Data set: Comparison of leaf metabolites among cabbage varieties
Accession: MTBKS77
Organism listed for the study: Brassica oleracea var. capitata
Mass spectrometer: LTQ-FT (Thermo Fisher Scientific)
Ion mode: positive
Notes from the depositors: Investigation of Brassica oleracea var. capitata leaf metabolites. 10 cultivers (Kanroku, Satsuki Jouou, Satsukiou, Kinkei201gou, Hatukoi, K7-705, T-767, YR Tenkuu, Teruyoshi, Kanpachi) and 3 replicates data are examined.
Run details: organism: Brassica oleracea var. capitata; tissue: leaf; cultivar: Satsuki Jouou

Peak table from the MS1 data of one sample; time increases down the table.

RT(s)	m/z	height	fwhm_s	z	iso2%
372	385.145	1.3e4	9	-	-
374	727.224	4.0e4	13	-	-
374	377.041	2.5e4	9	-	-
374	684.255	2.5e4	7	-	-
374	475.176	2.3e4	13	-	-
374	376.042	1.2e4	14	-	-
376	556.167	5.3e4	10	-	-
376	380.032	4.8e4	9	-	-
377	147.076	4.0e4	10	-	-
377	1139.651	2.9e4	14	1	-
379	377.041	3.4e4	12	-	-
379	494.138	2.7e4	31	-	-
380	724.198	4.8e4	24	-	-
380	446.186	4.7e4	10	-	-
382	836.270	5.1e4	9	-	-
382	1495.819	4.9e4	13	-	-
382	343.122	3.8e4	9	-	-
382	702.253	3.6e4	22	-	-
382	494.147	3.2e4	30	-	-
382	432.171	2.8e4	17	-	-
384	364.269	3.5e4	10	-	-
386	157.096	2.9e4	10	-	-
386	723.181	2.2e4	27	-	-
387	489.177	2.0e4	24	-	-
387	490.184	1.9e4	18	-	-
387	487.159	1.8e4	20	-	-
389	503.208	3.9e4	6	-	-
391	264.066	4.4e4	14	-	-
391	432.171	4.2e4	12	-	-
391	360.120	1.2e4	16	-	-
392	846.308	3.9e4	9	-	-
392	1066.316	2.7e4	9	-	-
394	381.069	4.7e4	19	-	-
394	475.177	3.3e4	16	-	-
394	707.221	2.4e4	11	-	-
394	222.097	2.3e4	8	-	-
394	504.202	2.2e4	8	-	-
394	476.161	2.1e4	16	-	-
395	644.143	4.0e4	9	-	-
395	236.184	3.3e4	18	-	-
395	723.162	2.1e4	31	-	-
398	242.086	4.3e4	6	-	-
398	864.319	3.7e4	26	-	-
398	147.076	3.3e4	9	-	-
398	378.039	2.3e4	12	-	-
398	365.105	1.9e4	14	-	-
398	378.044	1.0e4	12	-	-
400	1139.651	4.4e4	19	1	26
400	656.206	3.9e4	8	-	-
400	379.038	3.5e4	31	-	-
400	651.245	3.3e4	8	-	-
400	294.264	1.6e4	14	-	-
400	441.100	1.5e4	12	-	-
400	981.473	1.4e4	12	-	-
400	309.997	1.1e4	10	-	-
400	236.179	6.3e3	18	-	-
401	810.900	2.5e4	14	-	-
401	611.287	2.5e4	12	-	-
401	540.612	1.7e4	12	-	-
403	263.015	2.6e4	14	-	-
403	610.260	1.3e4	12	-	-
405	811.418	3.6e4	16	-	-
405	810.373	2.3e4	10	2	-
405	609.292	2.2e4	16	-	-
406	147.076	3.1e4	14	-	-
406	242.083	1.6e4	14	-	-
406	380.022	1.3e4	16	-	-
406	324.207	8.8e3	7	-	-
408	376.046	1.2e4	16	-	-
413	1103.702	3.3e4	17	-	-
414	376.042	3.5e4	245	-	-
416	223.461	2.2e4	18	-	-
418	191.085	2.5e4	10	-	-
420	236.183	2.5e4	17	-	-
422	251.069	4.3e4	10	-	-
423	381.035	2.3e4	49	-	-
426	147.076	2.2e4	8	-	-
428	251.069	5.0e4	7	-	-
432	249.206	2.6e4	14	-	-
432	460.196	1.1e4	12	-	-
434	810.437	1.4e4	9	-	-
435	379.038	4.2e4	37	-	-
435	381.079	3.1e4	14	-	-
437	235.179	4.9e4	180	-	-
437	1139.650	3.1e4	31	1	-
437	610.211	1.4e4	12	-	-
440	376.029	5.1e4	165	1	86
440	1146.752	1.4e4	39	-	-
442	266.232	3.5e4	20	-	-
442	380.039	6.8e3	11	-	-
444	308.091	3.9e4	27	-	-
446	249.206	2.3e4	36	-	-
446	818.412	2.0e4	35	-	-
446	410.037	1.3e4	13	-	-
450	236.184	3.1e4	11	-	-
450	1123.675	1.4e4	21	-	-
450	249.201	7.9e3	15	-	-
453	378.039	2.8e4	206	-	-
453	625.275	1.8e4	39	-	-
455	235.176	3.3e4	177	-	-
455	150.057	5.9e3	12	-	-
457	810.398	3.6e4	55	1	-
457	224.185	1.1e4	17	-	-
457	810.937	1.0e4	61	-	-
457	1119.647	8.0e3	21	-	-
463	266.232	3.8e4	43	-	-
463	437.972	2.2e4	11	-	-
463	552.176	1.8e4	46	-	-
463	198.185	9.9e3	23	-	-
463	1118.642	9.9e3	14	-	-
464	438.980	1.7e4	9	-	-
464	427.017	1.6e4	48	-	-
464	294.263	1.1e4	87	-	-
464	198.097	9.2e3	28	-	-
464	230.986	7.9e3	30	-	-
467	402.087	2.5e4	8	-	-
467	409.019	1.3e4	14	-	-
467	309.997	1.2e4	42	-	-
467	818.913	9.0e3	12	-	-
467	242.087	5.7e3	10	-	-
467	402.078	5.1e3	33	-	-
469	438.968	4.6e3	16	-	-
471	540.946	2.6e4	37	-	-
471	308.091	2.1e4	28	-	-
471	382.029	1.5e4	39	-	-
471	1102.623	9.0e3	26	-	-
473	381.035	1.3e4	14	-	-
473	423.016	1.2e4	21	-	-
473	360.141	9.9e3	33	-	-
473	610.296	8.2e3	53	-	-
473	551.852	6.9e3	22	-	-
473	249.202	5.6e3	53	-	-
475	437.972	3.5e4	28	-	-
475	906.428	1.9e4	53	1	-
475	1101.734	9.1e3	20	-	-
476	230.990	4.4e4	40	-	-
476	438.980	3.5e4	12	-	-
476	618.035	1.3e4	28	-	-
478	402.087	3.9e4	16	-	-
478	619.043	2.1e4	40	-	-
478	409.019	1.7e4	23	-	-
478	1495.819	1.1e4	87	-	-
481	249.206	2.0e4	22	-	-
483	195.087	6.9e3	25	-	-
483	610.305	5.6e3	46	-	-
485	198.185	1.7e4	18	-	-
485	159.113	1.6e4	18	-	-
485	379.966	7.5e3	12	-	-
485	437.960	5.6e3	25	-	-
487	366.284	7.1e3	52	-	-
491	402.087	3.3e4	18	-	-
491	210.058	1.8e4	44	-	-
491	906.929	1.5e4	50	-	-
491	223.463	5.7e3	35	-	-
493	210.060	1.9e4	48	-	-
495	310.113	1.6e4	25	-	-
495	224.185	1.1e4	32	-	-
495	379.029	1.0e4	61	-	-
495	818.370	5.4e3	27	-	-
497	391.284	1.1e4	59	-	-
499	441.066	2.8e4	16	-	-
499	437.972	2.5e4	18	-	-
499	223.467	6.9e3	16	-	-
501	249.206	2.2e4	51	-	-
501	424.039	1.2e4	20	-	-
501	329.006	1.1e4	16	-	-
501	249.126	6.1e3	18	-	-
503	379.967	8.8e3	20	-	-
503	380.041	4.6e3	25	-	-
505	266.232	3.7e4	36	-	-
505	224.185	9.3e3	14	-	-
510	195.087	8.1e3	42	-	-
512	424.039	1.8e4	15	-	-
512	611.275	5.6e3	21	-	-
514	381.035	1.8e4	41	-	-
514	541.118	1.3e4	22	-	-
514	382.029	1.1e4	56	-	-
514	308.085	7.4e3	36	-	-
514	441.053	6.7e3	42	-	-
516	159.113	3.5e4	17	-	-
516	236.184	3.3e4	105	-	-
516	235.183	1.7e4	16	-	-
516	1118.764	6.1e3	22	-	-
517	380.038	8.3e3	12	-	-
517	811.438	4.4e3	18	-	-
519	441.066	4.6e4	36	-	-
519	810.453	5.4e3	50	-	-
521	540.612	2.8e4	59	-	-
521	381.035	1.5e4	15	-	-
524	469.353	1.5e4	20	-	-
524	443.062	9.0e3	19	-	-
526	812.419	1.0e4	61	-	-
528	224.185	1.2e4	24	-	-
528	324.206	9.3e3	39	-	-
528	198.097	7.4e3	22	-	-
530	610.210	1.0e4	33	-	-
533	377.068	1.5e4	51	-	-
533	1104.702	7.0e3	8	-	-
535	308.091	3.4e4	46	-	-
538	266.232	3.3e4	39	-	-
